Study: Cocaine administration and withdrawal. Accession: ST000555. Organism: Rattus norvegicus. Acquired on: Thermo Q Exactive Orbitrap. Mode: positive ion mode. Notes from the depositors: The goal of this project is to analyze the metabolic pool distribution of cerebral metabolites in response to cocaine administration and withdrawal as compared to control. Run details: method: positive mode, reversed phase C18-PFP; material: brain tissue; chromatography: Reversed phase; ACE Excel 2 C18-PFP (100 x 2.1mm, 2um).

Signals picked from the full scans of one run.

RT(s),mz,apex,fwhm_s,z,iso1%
38,874.1,5.3e4,2,1,71
38,558.9,5.3e4,3,-,-
38,525.0,5.3e4,2,-,-
38,672.6,5.2e4,2,-,-
38,528.8,5.2e4,5,-,-
38,781.8,5.2e4,3,-,-
38,678.4,5.1e4,3,-,-
38,612.5,5.1e4,2,-,-
38,284.1,5.1e4,4,-,-
38,679.6,5.1e4,2,-,-
38,849.2,5.1e4,2,-,-
38,548.8,5.1e4,2,-,-
38,753.2,5.0e4,3,-,-
38,900.1,5.0e4,3,-,-
38,747.0,5.0e4,3,1,56
38,930.1,5.0e4,3,-,-
38,605.7,5.0e4,3,-,-
38,811.4,5.0e4,2,-,-
38,535.8,4.9e4,4,-,-
38,765.9,4.9e4,5,-,-
38,595.3,4.9e4,3,-,-
38,741.2,4.9e4,3,-,-
38,602.8,4.9e4,3,-,-
38,541.7,4.9e4,3,-,-
38,584.0,4.8e4,3,-,-
38,587.8,4.8e4,3,-,-
38,906.4,4.7e4,2,-,-
38,636.3,4.7e4,3,-,-
38,458.6,4.7e4,4,-,-
38,705.6,4.7e4,3,-,-
38,781.0,4.7e4,2,-,-
38,476.0,4.6e4,3,-,-
38,973.5,4.5e4,3,-,-
38,896.2,4.5e4,3,-,-
38,505.8,4.4e4,2,-,-
38,895.1,4.4e4,2,-,-
38,383.9,4.4e4,3,-,-
38,676.2,4.4e4,3,-,-
38,711.4,4.4e4,3,-,-
38,455.7,4.4e4,2,-,-
38,675.1,4.3e4,2,-,-
38,531.9,4.3e4,3,-,-
38,688.9,4.3e4,5,-,-
38,560.0,4.2e4,3,-,-
38,937.2,4.2e4,3,-,-
38,666.7,4.1e4,4,1,68
38,810.6,4.1e4,5,-,-
38,656.7,4.1e4,5,-,-
38,561.9,4.1e4,3,-,-
38,623.8,4.1e4,3,-,-
38,749.4,4.1e4,4,-,-
38,766.9,4.1e4,3,-,-
38,463.7,4.0e4,3,-,-
38,881.1,4.0e4,2,-,-
38,543.8,4.0e4,6,-,-
38,956.1,4.0e4,5,-,-
38,670.7,4.0e4,4,-,-
38,695.0,4.0e4,4,-,-
38,684.7,3.9e4,2,-,-
38,725.0,3.9e4,5,1,70
38,720.9,3.9e4,3,-,-
38,530.1,3.8e4,3,-,-
38,554.6,3.7e4,3,-,-
38,557.7,3.6e4,3,-,-
38,504.7,3.6e4,3,-,-
38,593.9,3.5e4,5,-,-
38,873.0,3.4e4,5,-,-
38,200.2,3.4e4,5,-,-
38,864.7,3.4e4,4,1,81
38,565.6,3.3e4,3,-,-
38,344.1,3.3e4,2,-,-
38,809.5,3.3e4,3,-,-
38,609.7,2.9e4,4,-,-
38,468.0,2.9e4,4,-,-
38,467.1,2.9e4,2,-,-
38,721.6,2.8e4,5,-,-
38,464.8,2.7e4,5,-,-
38,660.1,2.7e4,2,-,-
39,838.9,7.4e4,2,1,64
39,981.9,7.3e4,2,1,71
39,867.2,7.1e4,2,1,70
39,934.6,6.9e4,2,-,-
39,923.6,6.8e4,2,-,-
39,878.9,6.8e4,3,-,-
39,825.3,6.8e4,3,1,54
39,641.0,6.2e4,2,1,44
39,945.3,6.0e4,4,-,-
39,823.3,6.0e4,3,-,-
39,114.1,5.9e4,2,-,-
39,783.7,5.8e4,3,-,-
39,112.2,5.8e4,2,-,-
39,997.1,5.8e4,2,-,-
39,778.5,5.8e4,1,-,-
39,978.9,5.7e4,3,1,80
39,710.4,5.7e4,4,-,-
39,947.1,5.4e4,3,1,79
39,960.4,5.4e4,3,-,-
39,908.3,5.4e4,5,1,84
39,887.3,5.3e4,3,-,-
39,647.7,5.2e4,3,-,-
39,552.0,5.2e4,3,-,-
39,586.4,5.1e4,2,-,-
39,707.8,5.1e4,2,-,-
39,633.9,5.1e4,2,-,-
39,974.0,5.0e4,3,-,-
39,900.8,5.0e4,3,-,-
39,803.2,5.0e4,3,-,-
39,620.8,4.9e4,4,-,-
39,905.8,4.8e4,4,1,85
39,814.7,4.8e4,4,-,-
39,882.6,4.7e4,5,-,-
39,898.6,4.7e4,4,-,-
39,582.5,4.5e4,4,-,-
39,988.4,4.4e4,5,-,-
39,802.1,4.4e4,3,-,-
39,830.5,4.4e4,5,-,-
39,753.6,4.4e4,2,-,-
39,690.6,4.4e4,4,-,-
39,897.4,4.4e4,3,-,-
39,631.9,4.4e4,4,-,-
39,734.8,4.3e4,4,-,-
39,639.8,4.3e4,4,-,-
39,910.4,4.2e4,3,-,-
39,692.9,4.2e4,4,-,-
39,727.9,4.2e4,3,-,-
39,932.2,4.2e4,3,-,-
39,635.1,4.1e4,2,-,-
39,769.6,4.1e4,2,-,-
39,723.8,4.0e4,5,-,-
39,624.7,4.0e4,3,-,-
39,836.8,3.9e4,3,-,-
39,585.5,3.9e4,2,-,-
39,653.2,3.9e4,4,-,-
39,927.4,3.7e4,3,-,-
39,768.7,3.7e4,3,-,-
39,371.1,3.6e4,3,-,-
39,975.5,3.6e4,3,-,-
39,551.0,3.5e4,3,-,-
39,847.2,3.5e4,2,-,-
39,780.0,3.4e4,3,-,-
39,510.0,3.4e4,3,-,-
39,513.6,3.3e4,3,-,-
39,534.0,3.2e4,2,-,-
39,704.3,3.1e4,4,-,-
39,884.8,3.0e4,3,-,-
39,827.0,3.0e4,5,-,-
39,517.7,3.0e4,3,-,-
39,628.1,3.0e4,7,-,-
39,651.5,2.9e4,2,-,-
39,755.6,2.9e4,8,-,-
39,601.2,2.7e4,3,-,-
39,519.5,2.7e4,4,-,-
39,693.6,2.5e4,4,-,-
39,337.3,1.2e5,1,-,-
39,238.1,9.0e4,1,-,-
39,318.1,8.9e4,1,-,-
39,590.6,8.3e4,3,-,-
39,316.0,8.2e4,2,-,-
39,986.3,7.8e4,3,1,55
39,942.3,7.6e4,2,1,48
39,941.2,6.9e4,2,-,-
39,832.3,6.7e4,2,-,-
39,597.7,6.6e4,3,-,-
39,933.5,6.4e4,3,-,-
39,992.0,6.4e4,3,-,-
39,570.6,6.2e4,3,-,-
39,789.9,5.1e4,3,-,-
39,712.7,5.1e4,3,1,48
39,888.4,5.0e4,3,1,78
39,995.4,4.9e4,2,-,-
39,870.5,4.9e4,3,-,-
39,532.9,4.7e4,2,-,-
39,937.7,4.6e4,2,-,-
39,628.7,4.6e4,5,-,-
39,774.7,4.5e4,2,-,-
39,857.3,4.4e4,3,-,-
39,969.6,4.4e4,2,-,-
39,743.9,4.3e4,1,-,-
39,817.8,4.3e4,5,-,-
39,962.8,4.2e4,3,-,-
39,708.8,4.2e4,3,1,71
39,860.7,4.1e4,3,1,82
39,696.0,3.9e4,3,-,-
39,786.5,3.9e4,4,-,-
39,761.7,3.9e4,4,-,-
39,821.9,3.7e4,3,1,78
39,882.0,3.7e4,3,-,-
39,924.3,3.7e4,3,-,-
39,956.6,3.6e4,2,-,-
39,807.7,3.5e4,3,-,-
39,659.5,3.5e4,4,-,-
39,920.5,3.4e4,3,-,-
39,643.7,3.3e4,2,-,-
39,657.8,3.2e4,5,-,-
39,497.9,3.1e4,7,-,-
39,718.3,3.0e4,3,-,-
39,812.0,2.6e4,5,-,-
39,134.2,1.2e5,2,-,-
39,449.7,1.1e5,1,-,-
39,575.0,9.7e4,2,-,-
39,539.6,9.6e4,3,1,52
39,340.9,9.6e4,2,-,-
39,201.1,9.0e4,1,-,-
39,664.5,8.5e4,3,1,50
39,622.7,8.1e4,3,-,-
39,606.8,8.0e4,3,-,-
39,465.8,7.6e4,2,-,-
39,491.7,7.0e4,2,-,-
39,880.2,6.7e4,3,-,-
39,455.0,6.6e4,3,-,-
39,919.2,6.4e4,2,-,-
39,746.1,6.3e4,3,-,-
39,891.7,6.1e4,3,1,74
39,738.8,6.0e4,2,-,-
39,878.1,5.8e4,2,-,-
39,757.1,5.8e4,2,-,-
39,828.9,5.8e4,2,-,-
39,897.0,5.6e4,2,-,-
39,680.6,5.5e4,4,-,-
39,967.5,5.5e4,2,-,-
39,108.1,5.4e4,3,-,-
39,901.3,5.3e4,3,-,-
39,912.5,5.1e4,3,1,82
39,538.8,5.0e4,3,-,-
39,816.1,4.9e4,1,1,36
39,773.9,4.8e4,3,-,-
39,691.4,4.8e4,3,-,-
39,950.7,4.6e4,3,-,-
39,856.5,4.6e4,4,-,-
39,940.3,4.6e4,2,-,-
39,805.8,4.5e4,3,-,-
39,772.8,4.4e4,3,-,-
39,696.7,4.1e4,7,-,-
39,820.3,3.9e4,3,1,72
39,716.0,3.9e4,4,-,-
39,577.6,3.8e4,3,-,-
39,792.3,3.5e4,3,-,-
39,251.2,3.3e4,5,-,-
39,846.1,3.2e4,4,-,-
39,661.5,2.9e4,4,-,-
39,885.3,2.7e4,3,-,-
39,872.3,2.5e4,5,-,-
40,361.9,9.8e4,1,-,-
40,481.7,9.7e4,2,1,31
40,433.8,8.7e4,1,-,-
40,130.2,8.0e4,2,-,-
40,272.0,7.1e4,2,-,-
40,555.8,7.1e4,3,-,-
40,613.7,6.8e4,2,-,-
40,735.9,6.3e4,3,-,-
40,915.1,6.3e4,3,-,-
40,750.6,6.1e4,5,1,47
40,431.0,6.0e4,1,-,-
40,957.3,5.8e4,4,-,-
40,571.7,5.7e4,5,-,-
40,863.8,5.4e4,5,-,-
40,516.8,4.9e4,5,-,-
40,964.9,4.7e4,4,-,-
40,642.9,4.4e4,4,-,-
40,855.4,4.3e4,2,-,-
40,959.5,4.2e4,1,-,-
40,849.8,4.1e4,5,-,-
40,576.7,3.8e4,4,-,-
40,627.0,3.0e4,5,-,-
40,382.6,2.5e4,1,-,-
40,276.3,6.0e4,2,-,-
40,244.9,6.0e4,2,-,-
40,286.9,5.1e4,2,-,-
40,555.3,4.4e4,3,-,-
40,314.7,3.7e4,2,-,-
40,471.9,3.3e4,4,-,-
40,84.2,2.6e4,2,-,-
40,306.9,1.1e5,2,-,-
40,272.9,8.8e4,2,-,-
40,305.9,4.0e4,2,-,-
40,144.1,3.7e4,3,-,-
40,332.9,3.6e4,3,-,-
41,299.9,7.3e4,5,-,-
41,362.8,7.1e4,2,-,-
41,312.9,6.4e4,2,-,-
41,291.3,6.3e4,1,-,-
41,326.3,3.2e4,2,-,-
41,311.8,3.0e4,2,-,-
41,263.0,2.5e4,2,-,-
41,333.4,7.9e4,3,-,-
41,348.8,5.4e4,3,-,-
41,367.8,1.1e5,2,1,33
41,220.0,5.7e4,3,-,-
41,174.2,4.4e4,2,-,-
41,218.1,2.6e4,2,-,-
42,181.0,1.1e5,3,-,-
42,378.1,9.7e4,3,-,-
42,187.2,8.1e4,3,-,-
42,332.1,7.7e4,3,-,-
42,343.9,7.3e4,2,-,-
42,119.2,6.7e4,3,-,-
42,374.9,6.6e4,3,-,-
42,226.1,5.4e4,2,1,23
42,373.9,4.2e4,2,-,-
42,225.3,3.1e4,2,-,-
42,246.0,2.7e4,3,-,-
42,356.0,7.0e4,3,-,-
42,481.8,6.7e4,2,-,-
42,458.7,5.9e4,2,-,-
42,352.2,5.8e4,2,-,-
42,471.7,5.4e4,2,-,-
42,360.9,4.9e4,5,-,-
42,353.0,4.6e4,2,1,32
42,376.1,4.0e4,1,-,-
42,345.8,3.1e4,3,-,-
42,474.7,2.9e4,2,1,28
43,383.7,1.1e5,2,-,-
43,214.0,8.9e4,5,-,-
43,179.1,8.3e4,2,-,-
43,376.7,5.8e4,2,-,-
43,268.1,5.7e4,2,-,-
43,464.8,4.4e4,2,-,-
43,358.9,4.0e4,3,-,-
43,177.1,2.8e4,4,-,-
43,386.7,2.7e4,2,-,-
43,447.1,2.6e4,3,-,-
43,261.0,1.2e5,3,-,-
43,159.1,1.0e5,2,-,-
43,432.6,7.1e4,2,1,22
43,529.8,7.0e4,2,1,21
43,282.1,6.8e4,3,-,-
43,774.6,5.9e4,3,1,28
43,522.6,4.5e4,2,-,-
43,262.1,4.2e4,3,-,-
43,507.8,3.4e4,2,-,-
43,490.0,2.5e4,2,1,36
43,422.9,2.4e4,2,-,-
43,454.1,3.5e4,4,-,-
43,627.8,3.1e4,2,-,-
43,403.0,3.1e4,2,1,29
43,563.5,2.7e4,1,-,-
43,528.8,2.4e4,3,-,-
44,173.1,1.1e5,5,-,-
44,880.6,1.1e5,1,1,22
44,342.9,1.1e5,6,-,-
44,175.2,1.0e5,2,-,-
44,196.1,8.9e4,3,-,-
44,455.0,8.2e4,3,1,25
44,514.8,6.8e4,3,-,-
44,796.7,6.3e4,4,1,63
44,698.8,4.5e4,2,-,-
44,601.8,3.9e4,3,-,-
44,157.1,3.8e4,3,-,-
44,666.8,3.4e4,3,1,37
44,636.8,3.4e4,2,1,22
44,342.2,3.4e4,5,-,-
44,699.8,3.3e4,2,-,-
44,273.1,2.8e4,2,-,-
44,700.7,2.6e4,4,-,-
44,272.2,6.8e4,2,-,-
44,701.7,4.7e4,3,-,-
44,446.0,4.3e4,2,-,-
44,264.9,3.2e4,2,-,-
44,773.9,2.9e4,3,-,-
44,661.5,6.6e4,3,1,25
44,103.2,4.9e4,27,-,-
44,676.2,3.1e4,2,-,-
44,434.9,2.6e4,3,1,23
44,799.7,2.4e4,1,-,-
45,176.1,1.0e5,3,-,-
45,336.1,7.0e4,6,-,-
45,230.4,6.2e4,3,-,-
45,239.1,4.7e4,3,-,-
45,741.5,3.7e4,4,-,-
45,303.0,3.0e4,6,-,-
45,374.2,2.9e4,5,-,-
45,442.9,5.0e4,4,-,-
45,417.1,3.6e4,2,1,30
45,944.6,3.6e4,3,1,42
45,449.9,3.3e4,2,-,-
45,393.8,2.7e4,3,1,38
46,457.5,7.8e4,1,-,-
46,555.5,3.4e4,3,-,-
46,619.8,2.4e4,3,-,-
46,190.2,7.3e4,3,-,-
46,238.1,6.7e4,3,-,-
46,161.2,6.0e4,3,-,-
46,276.2,3.4e4,4,-,-
47,399.6,3.2e4,3,-,-
47,218.2,2.5e4,2,-,-
47,247.1,6.9e4,3,-,-
47,235.2,6.6e4,2,1,18
47,137.2,3.4e4,4,-,-
47,266.1,6.6e4,2,1,16
47,141.2,3.8e4,2,-,-
47,555.2,3.4e4,2,-,-
47,384.0,2.7e4,3,-,-
48,426.9,3.9e4,2,-,-
48,369.7,3.6e4,3,-,-
48,318.8,2.8e4,3,-,-
48,606.7,9.3e4,3,1,19
48,508.2,9.1e4,2,-,-
48,555.8,4.7e4,2,-,-
48,428.3,4.4e4,3,-,-
48,526.7,2.8e4,2,-,-
